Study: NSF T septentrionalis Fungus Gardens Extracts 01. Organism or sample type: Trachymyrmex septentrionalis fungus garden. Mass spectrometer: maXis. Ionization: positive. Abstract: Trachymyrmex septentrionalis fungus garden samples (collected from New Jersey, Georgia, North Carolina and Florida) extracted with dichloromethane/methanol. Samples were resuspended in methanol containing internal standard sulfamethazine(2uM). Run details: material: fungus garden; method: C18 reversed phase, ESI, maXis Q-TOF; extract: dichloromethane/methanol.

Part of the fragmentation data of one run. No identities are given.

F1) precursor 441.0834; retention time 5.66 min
* mass:289.2024 intensity:13
* mass:294.9890 intensity:21
* mass:312.9990 intensity:18
* mass:324.9965 intensity:34
* mass:343.0122 intensity:31
* mass:344.0041 intensity:19
* mass:347.0353 intensity:13
* mass:361.0242 intensity:84
* mass:362.0188 intensity:13
* mass:364.0179 intensity:12
* mass:379.0317 intensity:100
* mass:380.0380 intensity:40
* mass:381.0447 intensity:20
* mass:439.3752 intensity:19

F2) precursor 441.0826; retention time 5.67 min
* mass:199.1194 intensity:8
* mass:274.0504 intensity:7
* mass:277.0897 intensity:7
* mass:284.9380 intensity:7
* mass:288.0985 intensity:8
* mass:329.3558 intensity:7
* mass:331.0135 intensity:7
* mass:339.2043 intensity:7
* mass:343.0109 intensity:47
* mass:344.0110 intensity:23
* mass:349.0264 intensity:9
* mass:361.0256 intensity:47
* mass:377.0146 intensity:8
* mass:379.0341 intensity:100

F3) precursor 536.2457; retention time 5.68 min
* mass:195.1219 intensity:20
* mass:197.1255 intensity:19
* mass:214.1676 intensity:30
* mass:215.1566 intensity:22
* mass:297.1627 intensity:20
* mass:334.1995 intensity:18
* mass:359.1918 intensity:20
* mass:361.0328 intensity:20
* mass:416.2085 intensity:53
* mass:476.2222 intensity:95
* mass:477.2386 intensity:25
* mass:503.2977 intensity:19
* mass:533.3827 intensity:18
* mass:536.2494 intensity:100

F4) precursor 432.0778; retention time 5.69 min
* mass:187.0763 intensity:9
* mass:206.1136 intensity:9
* mass:273.2533 intensity:8
* mass:277.1807 intensity:8
* mass:325.0045 intensity:41
* mass:343.0128 intensity:49
* mass:344.0246 intensity:14
* mass:357.1614 intensity:8
* mass:361.0234 intensity:100
* mass:362.0291 intensity:12
* mass:371.0272 intensity:8
* mass:379.0330 intensity:94
* mass:380.0391 intensity:26
* mass:417.3501 intensity:8

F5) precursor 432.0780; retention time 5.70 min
* mass:213.9700 intensity:14
* mass:243.2085 intensity:15
* mass:293.0388 intensity:16
* mass:294.1038 intensity:11
* mass:295.2332 intensity:12
* mass:324.9996 intensity:16
* mass:343.0093 intensity:39
* mass:361.0245 intensity:40
* mass:373.2964 intensity:13
* mass:379.0305 intensity:100
* mass:380.0304 intensity:18
* mass:381.6725 intensity:13
* mass:399.2525 intensity:13
* mass:417.2562 intensity:12

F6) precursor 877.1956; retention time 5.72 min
* mass:191.0337 intensity:11
* mass:355.0758 intensity:35
* mass:409.1763 intensity:23
* mass:416.0997 intensity:16
* mass:459.1091 intensity:16
* mass:501.1147 intensity:21
* mass:561.1383 intensity:100
* mass:561.3946 intensity:12
* mass:562.1299 intensity:15
* mass:627.1547 intensity:12
* mass:741.0292 intensity:11
* mass:748.2054 intensity:13
* mass:750.0538 intensity:12
* mass:877.1833 intensity:13

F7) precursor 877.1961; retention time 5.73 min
* mass:295.0558 intensity:26
* mass:309.0417 intensity:16
* mass:338.0358 intensity:19
* mass:355.0798 intensity:86
* mass:387.1869 intensity:22
* mass:409.1722 intensity:43
* mass:415.0971 intensity:25
* mass:416.1078 intensity:16
* mass:459.1030 intensity:17
* mass:489.3438 intensity:15
* mass:519.1140 intensity:16
* mass:561.1315 intensity:100
* mass:562.1371 intensity:33
* mass:877.1841 intensity:25

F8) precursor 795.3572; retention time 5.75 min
* mass:331.1368 intensity:27
* mass:385.0345 intensity:15
* mass:387.1932 intensity:36
* mass:388.2018 intensity:16
* mass:409.1706 intensity:100
* mass:410.1771 intensity:19
* mass:443.0776 intensity:17
* mass:457.1485 intensity:14
* mass:463.1939 intensity:17
* mass:491.3462 intensity:15
* mass:507.9784 intensity:14
* mass:611.2944 intensity:15
* mass:616.1874 intensity:15
* mass:710.9787 intensity:15

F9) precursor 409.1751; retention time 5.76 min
* mass:186.1160 intensity:14
* mass:193.1609 intensity:12
* mass:219.2139 intensity:15
* mass:243.0965 intensity:19
* mass:267.0544 intensity:17
* mass:286.1895 intensity:14
* mass:289.1535 intensity:13
* mass:304.9885 intensity:13
* mass:305.2296 intensity:11
* mass:330.1550 intensity:15
* mass:348.3259 intensity:12
* mass:394.2842 intensity:11
* mass:407.0357 intensity:9
* mass:409.1716 intensity:100

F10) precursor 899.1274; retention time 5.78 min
* mass:227.0732 intensity:21
* mass:325.2738 intensity:99
* mass:326.2688 intensity:23
* mass:445.3119 intensity:16
* mass:641.0148 intensity:20
* mass:695.7066 intensity:16
* mass:803.1476 intensity:38
* mass:821.1340 intensity:20
* mass:847.1882 intensity:45
* mass:848.1969 intensity:27
* mass:863.1495 intensity:100
* mass:864.1445 intensity:32
* mass:881.1661 intensity:44
* mass:896.5404 intensity:19

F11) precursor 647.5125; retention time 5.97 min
* mass:183.1317 intensity:27
* mass:279.2317 intensity:100
* mass:280.2332 intensity:22
* mass:297.2395 intensity:24
* mass:337.2723 intensity:19
* mass:413.3404 intensity:17
* mass:423.8588 intensity:17
* mass:431.1993 intensity:16
* mass:456.1879 intensity:15
* mass:490.2823 intensity:19
* mass:513.1915 intensity:18
* mass:585.3822 intensity:18
* mass:609.3331 intensity:31
* mass:645.3856 intensity:19

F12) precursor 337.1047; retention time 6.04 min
* mass:202.1079 intensity:7
* mass:219.9420 intensity:7
* mass:221.0126 intensity:8
* mass:223.1330 intensity:8
* mass:238.0867 intensity:11
* mass:256.2584 intensity:10
* mass:264.0665 intensity:8
* mass:267.0463 intensity:8
* mass:273.2281 intensity:7
* mass:280.0064 intensity:6
* mass:286.0763 intensity:9
* mass:302.2513 intensity:9
* mass:337.1080 intensity:100

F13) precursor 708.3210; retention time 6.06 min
* mass:266.1917 intensity:17
* mass:271.1673 intensity:8
* mass:326.2039 intensity:8
* mass:337.0974 intensity:13
* mass:381.1306 intensity:8
* mass:390.0962 intensity:8
* mass:455.1950 intensity:7
* mass:460.1009 intensity:7
* mass:588.2927 intensity:9
* mass:589.2745 intensity:7
* mass:648.2939 intensity:59
* mass:649.3011 intensity:20
* mass:671.2341 intensity:7
* mass:708.3192 intensity:100

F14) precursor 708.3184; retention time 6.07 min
* mass:168.0706 intensity:15
* mass:337.1039 intensity:13
* mass:369.2945 intensity:12
* mass:408.2282 intensity:16
* mass:500.1717 intensity:12
* mass:528.2623 intensity:32
* mass:563.4967 intensity:15
* mass:564.5024 intensity:13
* mass:588.2751 intensity:45
* mass:589.2736 intensity:14
* mass:596.2448 intensity:14
* mass:648.3012 intensity:70
* mass:649.2943 intensity:24
* mass:708.3158 intensity:100

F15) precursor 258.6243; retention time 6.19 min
* mass:173.0045 intensity:18
* mass:184.1051 intensity:31
* mass:189.1345 intensity:29
* mass:192.9561 intensity:100
* mass:210.9650 intensity:59
* mass:212.9790 intensity:28
* mass:228.9787 intensity:24
* mass:240.0954 intensity:27
* mass:246.9864 intensity:23
* mass:251.0385 intensity:24
* mass:254.0016 intensity:11
* mass:256.2610 intensity:39

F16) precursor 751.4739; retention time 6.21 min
* mass:189.1266 intensity:8
* mass:273.2601 intensity:7
* mass:279.2657 intensity:16
* mass:407.3293 intensity:7
* mass:408.3123 intensity:15
* mass:425.3371 intensity:100
* mass:426.3401 intensity:40
* mass:437.3351 intensity:47
* mass:438.3416 intensity:17
* mass:443.3528 intensity:11
* mass:571.4073 intensity:8
* mass:572.4175 intensity:8
* mass:589.4269 intensity:11
* mass:590.4236 intensity:7

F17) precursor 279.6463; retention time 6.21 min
* mass:181.0239 intensity:27
* mass:184.0730 intensity:38
* mass:192.9614 intensity:10
* mass:203.1745 intensity:9
* mass:210.9655 intensity:24
* mass:228.9742 intensity:15
* mass:229.0805 intensity:11
* mass:236.9808 intensity:10
* mass:240.0987 intensity:100
* mass:240.8967 intensity:8
* mass:257.1040 intensity:10
* mass:263.1290 intensity:9
* mass:268.0835 intensity:16
* mass:273.1589 intensity:18

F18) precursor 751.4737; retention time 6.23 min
* mass:261.2553 intensity:16
* mass:291.2654 intensity:14
* mass:407.3211 intensity:14
* mass:408.3193 intensity:8
* mass:425.3372 intensity:100
* mass:426.3415 intensity:27
* mass:427.3455 intensity:13
* mass:437.3393 intensity:46
* mass:460.3792 intensity:10
* mass:542.3168 intensity:14
* mass:572.3902 intensity:14
* mass:589.4213 intensity:20
* mass:590.4227 intensity:10
* mass:629.3149 intensity:11

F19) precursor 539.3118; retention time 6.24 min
* mass:229.0997 intensity:7
* mass:240.0984 intensity:11
* mass:252.1376 intensity:7
* mass:290.2515 intensity:6
* mass:301.3414 intensity:7
* mass:337.2722 intensity:39
* mass:359.2562 intensity:7
* mass:371.1805 intensity:7
* mass:424.4675 intensity:8
* mass:463.1671 intensity:6
* mass:473.1792 intensity:8
* mass:483.2459 intensity:100
* mass:484.2536 intensity:13
* mass:502.2532 intensity:8

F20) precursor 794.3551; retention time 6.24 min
* mass:184.0738 intensity:14
* mass:186.0711 intensity:8
* mass:216.0676 intensity:8
* mass:261.1658 intensity:7
* mass:292.2044 intensity:10
* mass:293.2095 intensity:9
* mass:337.2744 intensity:16
* mass:364.0432 intensity:8
* mass:483.2454 intensity:11
* mass:542.3214 intensity:8
* mass:577.1255 intensity:8
* mass:734.3330 intensity:50
* mass:735.3362 intensity:16
* mass:794.3500 intensity:100

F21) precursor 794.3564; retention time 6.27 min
* mass:184.0725 intensity:10
* mass:292.2039 intensity:15
* mass:331.1481 intensity:10
* mass:341.2504 intensity:9
* mass:421.1696 intensity:11
* mass:463.2863 intensity:13
* mass:481.3430 intensity:11
* mass:539.0958 intensity:9
* mass:674.3091 intensity:26
* mass:675.3202 intensity:12
* mass:734.3286 intensity:29
* mass:735.3338 intensity:20
* mass:791.4678 intensity:14
* mass:794.3572 intensity:100

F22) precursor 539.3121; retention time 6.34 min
* mass:237.1184 intensity:4
* mass:263.2380 intensity:4
* mass:325.0799 intensity:4
* mass:337.2707 intensity:7
* mass:338.2772 intensity:4
* mass:348.3305 intensity:4
* mass:354.0340 intensity:3
* mass:483.2473 intensity:100
* mass:484.2538 intensity:22
* mass:502.3174 intensity:3
* mass:502.3531 intensity:5
* mass:503.3315 intensity:5
* mass:537.3034 intensity:29
* mass:537.3870 intensity:4

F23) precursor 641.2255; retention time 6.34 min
* mass:492.2125 intensity:23
* mass:507.2483 intensity:20
* mass:509.1779 intensity:45
* mass:510.1769 intensity:30
* mass:510.2171 intensity:27
* mass:520.2147 intensity:34
* mass:521.2073 intensity:19
* mass:554.2128 intensity:100
* mass:555.2174 intensity:37
* mass:569.2346 intensity:43
* mass:597.2391 intensity:24
* mass:639.2511 intensity:20
* mass:639.3084 intensity:19
* mass:641.2294 intensity:46

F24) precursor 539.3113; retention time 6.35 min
* mass:184.0735 intensity:14
* mass:189.1649 intensity:8
* mass:206.9469 intensity:9
* mass:219.0990 intensity:8
* mass:223.9368 intensity:8
* mass:231.0993 intensity:9
* mass:337.2684 intensity:10
* mass:390.1199 intensity:10
* mass:483.2516 intensity:100
* mass:484.2443 intensity:18
* mass:502.3236 intensity:16
* mass:503.3335 intensity:9
* mass:509.7745 intensity:9
* mass:537.3066 intensity:32

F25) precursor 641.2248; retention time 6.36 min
* mass:275.2253 intensity:23
* mass:333.2880 intensity:31
* mass:337.2713 intensity:22
* mass:351.2960 intensity:31
* mass:387.3181 intensity:21
* mass:505.1854 intensity:21
* mass:509.1861 intensity:100
* mass:510.2014 intensity:28
* mass:554.2134 intensity:92
* mass:555.2277 intensity:22
* mass:563.2391 intensity:22
* mass:597.2403 intensity:30
* mass:639.2546 intensity:27
* mass:641.2222 intensity:33

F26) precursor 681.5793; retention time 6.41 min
* mass:335.1961 intensity:22
* mass:339.2947 intensity:25
* mass:345.0544 intensity:19
* mass:349.2820 intensity:30
* mass:350.2749 intensity:35
* mass:367.2939 intensity:25
* mass:385.3039 intensity:82
* mass:386.3036 intensity:23
* mass:403.3226 intensity:68
* mass:411.3489 intensity:20
* mass:547.2201 intensity:18
* mass:563.5033 intensity:33
* mass:664.5404 intensity:20
* mass:681.5710 intensity:100

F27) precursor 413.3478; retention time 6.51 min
* mass:175.1161 intensity:32
* mass:184.0713 intensity:18
* mass:186.1351 intensity:15
* mass:191.0716 intensity:19
* mass:201.1265 intensity:22
* mass:231.1623 intensity:16
* mass:253.1190 intensity:18
* mass:273.0367 intensity:20
* mass:298.1876 intensity:14
* mass:328.9170 intensity:17
* mass:351.1709 intensity:14
* mass:354.3019 intensity:39
* mass:396.3173 intensity:31
* mass:413.3482 intensity:100

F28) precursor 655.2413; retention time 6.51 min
* mass:352.2994 intensity:48
* mass:369.3168 intensity:67
* mass:495.2060 intensity:55
* mass:533.2052 intensity:59
* mass:568.2304 intensity:99
* mass:569.2453 intensity:53
* mass:593.2335 intensity:45
* mass:595.2358 intensity:49
* mass:596.2117 intensity:47
* mass:637.2219 intensity:98
* mass:638.2269 intensity:50
* mass:639.2852 intensity:78
* mass:640.2983 intensity:58
* mass:655.2360 intensity:100

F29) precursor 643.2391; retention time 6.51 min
* mass:521.2190 intensity:24
* mass:539.2309 intensity:16
* mass:544.2266 intensity:19
* mass:554.2892 intensity:51
* mass:556.2230 intensity:27
* mass:563.2286 intensity:21
* mass:581.2744 intensity:100
* mass:582.2726 intensity:27
* mass:583.2073 intensity:17
* mass:584.2259 intensity:34
* mass:609.2664 intensity:31
* mass:610.2726 intensity:51
* mass:625.2375 intensity:22
* mass:641.2714 intensity:23

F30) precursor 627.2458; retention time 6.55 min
* mass:531.2344 intensity:24
* mass:547.2267 intensity:31
* mass:549.2150 intensity:58
* mass:550.2184 intensity:21
* mass:568.2356 intensity:19
* mass:575.2241 intensity:60
* mass:576.2349 intensity:22
* mass:577.2057 intensity:35
* mass:607.2538 intensity:67
* mass:608.2596 intensity:19
* mass:609.2473 intensity:45
* mass:610.2357 intensity:42
* mass:625.2662 intensity:100
* mass:627.2497 intensity:70
